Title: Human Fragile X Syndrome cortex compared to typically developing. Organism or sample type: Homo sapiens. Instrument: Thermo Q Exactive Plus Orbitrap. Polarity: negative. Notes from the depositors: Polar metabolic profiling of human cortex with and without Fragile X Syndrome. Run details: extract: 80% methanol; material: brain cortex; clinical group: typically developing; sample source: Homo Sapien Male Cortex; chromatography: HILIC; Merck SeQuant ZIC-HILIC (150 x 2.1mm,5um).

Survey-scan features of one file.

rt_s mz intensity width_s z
514 437.020 7.6e4 11 -
514 384.098 6.4e4 17 -
514 220.178 5.1e4 4 -
514 314.097 4.9e4 11 -
514 112.987 3.9e4 6 -
514 163.999 3.5e4 10 -
515 664.118 6.2e4 22 -
516 71.012 2.3e5 4 -
516 236.067 1.3e5 12 -
516 149.986 1.0e5 13 -
516 147.042 9.5e4 7 -
516 322.021 8.9e4 12 -
516 115.022 7.4e4 7 -
516 328.128 3.8e4 10 -
517 74.023 2.5e5 20 -
517 127.075 5.8e4 10 -
517 138.019 5.0e4 10 -
517 320.066 3.6e4 4 -
517 293.043 1.1e5 12 -
517 344.060 3.5e4 11 -
519 163.061 1.2e5 6 -
519 122.033 1.1e5 6 -
519 105.045 1.1e5 6 -
519 110.035 9.0e4 9 -
519 86.023 7.0e4 10 -
519 93.016 4.2e4 6 -
520 136.051 1.4e5 6 -
520 130.055 8.7e4 9 -
520 358.058 6.4e4 13 -
520 299.056 6.3e4 5 -
520 293.030 6.2e4 11 -
520 122.984 4.8e4 10 -
520 321.025 3.9e4 7 -
520 264.109 3.9e4 14 -
520 236.030 3.7e4 16 -
521 225.099 3.4e5 21 -
521 145.051 3.1e5 7 -
521 71.012 2.5e5 13 -
521 321.037 2.3e5 11 -
521 132.055 1.9e5 6 -
521 174.066 1.8e5 6 -
521 174.024 1.8e5 10 -
521 254.078 1.3e5 29 -
521 130.039 9.6e4 10 -
521 339.063 6.8e4 10 -
521 94.028 5.9e4 6 -
523 115.075 3.0e5 94 -
523 173.968 2.5e5 6 -
523 185.081 1.3e5 112 -
523 131.034 1.3e5 23 -
523 433.086 9.6e4 23 -
523 138.055 7.3e4 6 -
523 453.074 6.9e4 13 -
523 295.228 4.8e4 4 -
523 250.145 4.7e4 4 -
523 614.158 3.8e4 11 1
524 146.039 3.3e5 10 -
524 390.081 1.5e5 17 -
524 432.094 1.5e5 21 -
524 288.066 9.7e4 16 -
524 97.149 6.8e4 18 -
524 115.039 6.3e4 25 -
524 335.075 4.7e4 11 -
526 328.059 1.5e5 14 -
526 146.102 1.4e5 13 -
526 152.534 1.1e5 8 -
526 100.039 5.9e4 6 -
526 453.060 4.2e4 4 -
526 565.100 4.2e4 4 -
526 270.252 3.6e4 4 -
526 382.101 3.7e5 25 -
526 307.115 5.0e4 24 -
527 174.026 3.5e5 8 -
527 174.058 3.0e5 16 -
527 272.089 2.7e5 17 -
527 107.035 2.7e5 6 -
527 89.020 1.0e5 8 -
527 131.047 9.3e4 7 -
527 331.055 7.6e4 6 -
527 295.094 6.7e4 23 1
527 91.029 6.7e4 6 -
527 257.176 6.2e4 4 -
527 313.058 5.4e4 6 -
527 503.108 5.3e4 8 -
527 330.064 5.1e4 17 -
527 226.102 5.1e4 4 -
527 228.064 4.5e4 4 -
527 627.123 8.4e4 23 -
527 543.116 5.7e4 14 1
527 522.133 5.2e4 14 1
528 132.055 1.9e5 8 -
528 94.037 1.2e5 27 -
528 143.070 7.3e4 6 -
528 122.984 7.0e4 6 -
528 434.088 3.7e4 3 -
530 147.042 3.4e5 18 -
530 521.133 1.8e5 13 -
530 329.112 9.9e4 14 -
530 250.093 9.7e4 14 -
530 97.149 8.2e4 11 -
530 357.107 6.8e4 13 -
530 296.942 6.5e4 29 -
530 529.120 5.7e4 16 -
530 273.093 4.2e4 16 -
530 612.171 4.0e4 11 -
531 196.022 3.0e5 28 -
531 96.992 2.8e5 23 -
531 315.081 2.7e5 23 -
531 186.025 2.1e5 31 -
531 70.028 1.6e5 8 -
531 157.086 1.2e5 191 -
531 239.016 6.9e4 4 -
531 304.115 5.6e4 27 -
531 318.022 3.9e4 14 -
532 451.087 8.1e4 14 1
533 343.076 3.6e5 20 1
533 157.033 2.9e5 23 -
533 71.012 2.8e5 7 -
533 130.055 1.8e5 14 -
533 343.091 1.5e5 17 -
533 222.044 1.1e5 14 -
533 72.008 1.1e5 20 -
533 228.205 9.2e4 7 -
533 429.105 9.0e4 14 1
533 351.014 4.4e4 4 -
533 572.163 5.2e4 16 1
534 315.069 1.6e5 18 1
534 343.064 1.6e5 16 -
534 383.084 9.3e4 16 -
534 397.115 8.7e4 14 1
534 389.097 8.3e4 4 -
534 306.091 6.1e4 10 -
534 267.012 5.1e4 8 -
534 276.109 4.9e4 21 -
534 228.089 4.4e4 4 -
534 377.123 4.3e4 4 -
534 506.093 3.8e4 4 -
536 174.066 3.4e5 6 -
536 411.079 2.4e5 16 1
536 244.059 2.2e5 23 -
536 113.043 1.7e5 25 -
536 146.102 1.5e5 8 -
536 386.062 1.5e5 13 -
536 247.039 8.3e4 17 -
536 317.086 3.9e4 6 -
537 115.022 3.4e5 27 -
537 177.047 3.0e5 21 -
537 132.055 2.2e5 8 -
537 454.171 1.7e5 11 -
537 323.092 6.1e4 17 -
537 509.174 4.0e4 13 -
537 408.044 5.0e4 16 -
537 465.112 4.2e4 24 -
538 372.074 9.7e4 18 1
538 131.047 9.7e4 6 -
538 270.216 6.2e4 21 -
538 331.046 4.8e4 24 -
538 387.066 4.8e4 4 -
538 260.077 4.0e4 4 -
539 634.154 5.0e4 18 -
540 146.035 9.4e4 11 -
540 117.074 8.0e4 30 -
540 143.070 7.9e4 6 -
540 113.054 7.8e4 6 -
540 387.046 7.8e4 16 -
540 335.003 7.1e4 15 -
540 549.182 6.5e4 11 -
540 350.073 6.0e4 4 -
540 343.125 5.5e4 4 -
540 316.084 5.3e4 18 -
540 228.089 4.4e4 4 -
540 347.058 4.3e4 11 -
540 546.106 4.0e4 10 1
540 455.175 3.7e4 13 -
540 595.047 3.6e4 4 -
540 558.064 6.1e4 22 1
540 662.149 4.3e4 14 -
541 174.019 3.7e5 8 -
541 174.054 3.5e5 6 -
541 283.105 1.8e5 20 -
541 73.028 1.7e5 8 -
541 240.112 9.9e4 16 -
541 91.027 8.8e4 68 -
541 80.964 8.7e4 26 -
541 220.146 5.8e4 4 -
541 369.043 5.3e4 14 -
541 336.999 4.9e4 14 -
541 371.059 4.7e4 16 -
541 241.120 4.4e4 14 -
541 393.053 3.6e4 18 -
543 132.055 2.3e5 6 -
543 146.054 2.2e5 20 -
543 221.012 1.9e5 3 -
543 188.056 1.5e5 7 -
543 105.045 1.0e5 6 -
543 127.050 9.7e4 30 -
543 74.992 9.6e4 4 -
543 364.130 6.8e4 8 -
543 329.048 4.2e4 16 1
544 334.126 2.3e5 16 1
544 278.088 1.2e5 19 -
544 118.050 1.0e5 7 -
544 126.030 9.9e4 96 -
544 185.056 7.9e4 13 -
544 478.090 6.0e4 21 -
544 436.145 8.5e4 13 -
545 160.060 3.6e5 23 -
545 329.060 2.5e5 14 -
545 346.055 2.3e5 21 -
545 217.083 2.3e5 14 -
545 301.065 2.0e5 16 -
545 343.020 1.8e5 13 -
545 368.036 1.4e5 14 -
545 340.042 4.9e4 11 -
545 365.058 4.0e4 11 -
545 433.111 3.9e4 11 -
545 386.928 3.5e4 11 -
547 240.000 1.7e5 16 -
547 267.072 1.6e5 20 1
547 272.054 1.0e5 18 1
547 133.026 9.7e4 16 -
547 308.099 7.5e4 19 -
547 174.008 5.6e4 9 -
547 479.238 5.5e4 13 -
547 246.146 4.9e4 7 -
548 115.075 2.8e5 29 -
548 411.129 2.4e5 11 1
548 134.033 2.2e5 17 -
548 174.066 1.6e5 4 -
548 212.962 1.6e5 17 -
548 142.050 1.4e5 21 -
548 268.086 5.2e4 13 -
548 230.022 5.2e4 17 -
548 365.002 4.9e4 13 -
548 488.104 3.9e4 17 -
548 113.060 3.7e4 25 -
550 248.984 2.3e5 13 -
550 304.044 1.5e5 10 -
550 394.134 1.1e5 10 1
550 74.992 1.1e5 13 -
550 353.076 9.4e4 20 1
550 429.058 6.7e4 17 -
550 251.079 5.8e4 20 -
550 165.074 4.5e4 9 -
550 220.178 3.5e4 6 -
550 428.027 2.7e5 17 -
550 326.961 1.3e5 11 -
550 445.052 4.3e4 13 -
551 247.094 2.3e5 19 -
551 132.024 1.8e5 7 -
551 326.026 1.3e5 11 1
551 187.042 9.9e4 6 -
551 320.988 9.7e4 13 -
551 205.960 8.3e4 19 -
551 176.027 7.7e4 17 -
551 174.054 6.3e4 7 -
551 620.138 5.9e4 16 -
551 204.051 4.7e4 10 -
551 131.070 3.8e4 28 -
551 303.024 3.6e4 10 -
553 96.968 3.6e5 9 -
553 298.070 2.5e5 19 1
553 487.100 2.4e5 17 -
553 287.038 1.4e5 11 1
553 120.056 1.3e5 6 -
553 96.976 1.1e5 30 -
553 224.023 4.6e4 13 -
553 309.019 4.4e4 13 -
553 362.032 3.6e4 7 1
553 309.032 3.5e4 11 -
553 628.058 7.2e4 16 -
553 249.984 4.7e4 9 -
554 107.035 3.9e5 6 -
554 154.011 2.8e5 16 -
554 109.040 2.5e5 17 -
554 145.051 2.0e5 6 -
554 90.008 1.3e5 65 -
554 122.034 1.2e5 6 -
554 91.029 1.1e5 12 -
554 121.051 1.1e5 12 -
554 215.067 1.1e5 11 -
554 163.061 1.0e5 14 -
554 132.035 9.3e4 12 -
554 89.020 9.2e4 9 -
554 171.066 9.2e4 14 -
554 108.019 8.5e4 14 -
554 118.040 8.5e4 6 -
554 130.040 8.2e4 6 -
554 105.045 7.5e4 7 -
554 81.044 6.7e4 19 -
554 213.078 5.4e4 38 -
554 82.040 5.3e4 19 -
554 207.956 4.3e4 16 -
554 95.024 4.2e4 19 -
554 313.045 4.0e4 17 -
554 243.099 3.0e5 17 1
555 274.105 3.3e5 20 1
555 261.038 2.7e5 19 1
555 230.114 2.6e5 15 1
555 323.029 2.5e5 18 -
555 322.045 8.8e4 26 -
555 146.027 5.9e4 20 -
555 198.954 5.8e4 22 -
555 169.985 5.0e4 7 -
555 280.104 4.8e4 17 -
555 428.058 4.1e4 7 -
555 406.959 3.7e4 13 -
556 302.534 1.0e5 22 -
557 99.007 3.8e5 12 -
557 203.067 2.7e5 20 -
557 177.040 9.7e4 19 -
557 117.014 6.0e4 10 -
557 337.056 3.9e4 19 -
558 190.017 3.3e5 22 -
558 328.981 1.5e5 13 -
558 124.039 4.0e4 28 -
558 443.036 3.5e4 6 -
560 221.012 1.4e5 3 -
560 74.992 1.4e5 20 -
560 148.051 1.1e5 6 -
560 130.022 1.1e5 19 -
560 122.035 9.8e4 6 -
560 92.024 9.6e4 6 -
560 296.038 7.0e4 21 -
560 86.023 6.8e4 25 -
560 124.050 5.3e4 6 -
560 113.034 5.3e4 42 -
560 317.111 3.6e4 22 -
561 103.039 2.0e5 101 -
561 172.957 1.8e5 17 -
561 324.946 5.1e4 18 -
561 250.007 4.6e4 9 -
561 175.115 4.5e4 42 -
562 251.004 1.5e5 11 -
563 121.028 2.9e5 9 -
563 229.083 2.7e5 13 1
563 154.946 1.0e5 16 -
563 242.078 1.0e5 20 -
563 74.032 5.1e4 16 -
563 295.032 4.6e4 10 -
564 260.089 2.8e5 17 -
564 85.028 1.9e5 22 -
564 243.027 7.2e4 19 -
564 260.999 7.1e4 13 -
564 289.116 6.5e4 12 -
564 246.968 6.5e4 18 -
564 303.131 5.8e4 15 1
566 145.013 1.1e5 28 -
566 172.024 9.2e4 17 -
566 217.989 7.2e4 12 -
566 290.100 6.7e4 34 1
566 303.013 4.5e4 10 -
566 161.993 4.1e4 15 -
566 381.091 3.5e4 15 -
566 497.102 8.7e4 19 -
567 120.011 2.9e5 10 -
567 278.034 1.4e5 19 1
567 151.984 7.7e4 17 -
567 297.956 6.4e4 10 -
567 281.031 3.9e4 15 -
567 312.891 3.6e4 7 -
567 268.050 1.1e5 13 1
567 257.114 5.5e4 15 -
567 399.904 3.7e4 10 -
569 168.990 3.7e5 23 -
569 275.125 3.5e5 16 1
569 171.040 1.4e5 22 -
569 111.008 1.4e5 26 -
569 259.971 1.3e5 12 -
569 361.018 9.0e4 6 1
569 189.051 6.4e4 10 -
569 253.050 3.7e5 13 1
569 338.989 4.3e4 8 -
570 269.091 2.3e5 21 1
570 347.040 1.7e5 17 -
570 336.994 1.2e5 8 -
570 234.914 1.0e5 7 -
570 252.924 6.3e4 7 -
570 377.922 6.3e4 10 -
570 325.078 5.0e4 19 -
570 287.029 3.9e4 6 -
570 259.013 3.7e4 28 -
570 396.115 3.7e4 17 -
570 231.027 8.3e4 13 -
570 330.953 7.2e4 8 -
570 399.046 5.0e4 8 -
571 260.024 2.3e5 16 -
571 266.968 1.2e5 8 -
571 314.880 1.0e5 12 -
571 357.948 7.8e4 11 -
571 96.959 6.6e4 6 -
571 463.115 4.3e4 15 -
572 356.862 4.5e4 12 -
572 480.113 4.0e4 16 -
573 133.013 3.5e5 4 -
573 296.982 5.0e4 13 -
573 127.075 4.5e4 33 -
573 110.999 4.3e4 32 -
573 455.912 6.6e4 11 -
574 209.030 2.7e5 19 -
